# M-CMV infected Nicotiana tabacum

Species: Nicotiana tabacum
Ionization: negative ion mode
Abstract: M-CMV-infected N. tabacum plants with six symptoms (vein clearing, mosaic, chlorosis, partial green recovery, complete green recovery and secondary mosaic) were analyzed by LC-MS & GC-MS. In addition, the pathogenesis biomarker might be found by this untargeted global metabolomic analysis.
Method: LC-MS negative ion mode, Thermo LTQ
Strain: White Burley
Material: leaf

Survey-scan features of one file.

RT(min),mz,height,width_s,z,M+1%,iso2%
3.64,215.2,8.9e3,2,-,-,-
3.66,821.3,2.3e5,2,1,44,13
3.66,843.2,8.2e3,2,1,57,20
3.70,481.3,2.3e4,3,1,29,-
3.74,341.2,2.1e4,2,1,19,-
3.77,587.5,1.1e4,2,1,32,10
3.80,325.3,6.7e5,2,1,17,3
3.80,162.2,5.7e4,2,-,-,-
3.80,415.3,7.6e3,2,1,31,-
3.82,341.2,2.4e4,2,1,20,-
3.82,835.4,1.8e5,3,1,47,14
3.86,325.3,4.7e4,2,1,20,-
3.89,805.3,2.1e4,2,1,48,15
3.91,445.3,7.8e3,2,1,27,-
3.94,481.2,1.8e4,6,1,26,7
3.95,294.2,7.4e3,2,1,24,-
3.96,601.4,1.5e4,2,-,-,-
3.96,357.2,9.2e3,2,1,21,19
3.99,819.3,2.3e4,3,1,39,14
3.99,479.3,9.9e3,2,1,34,-
4.03,371.3,7.3e3,2,1,21,16
4.05,327.3,1.4e4,2,1,20,-
4.06,242.1,6.0e4,2,1,15,-
4.14,325.3,1.3e4,4,-,-,-
4.15,158.2,1.2e6,2,1,9,1
4.15,805.4,5.1e4,2,1,39,16
4.15,156.4,5.0e4,3,-,-,-
4.16,327.3,1.4e6,2,1,18,3
4.16,655.0,7.3e4,2,1,39,7
4.16,677.4,1.8e4,2,1,38,11
4.16,349.2,1.2e4,3,1,21,12
4.17,363.0,1.6e4,2,1,24,-
4.17,155.2,9.2e3,3,-,-,-
4.25,327.3,6.0e4,2,-,-,-
4.25,403.3,8.4e3,2,1,27,-
4.28,329.3,1.2e4,2,1,23,-
4.28,835.3,8.6e3,2,1,46,19
4.33,324.3,1.1e4,3,-,-,-
4.34,471.0,2.0e4,2,1,26,8
4.34,373.3,1.7e4,2,1,22,-
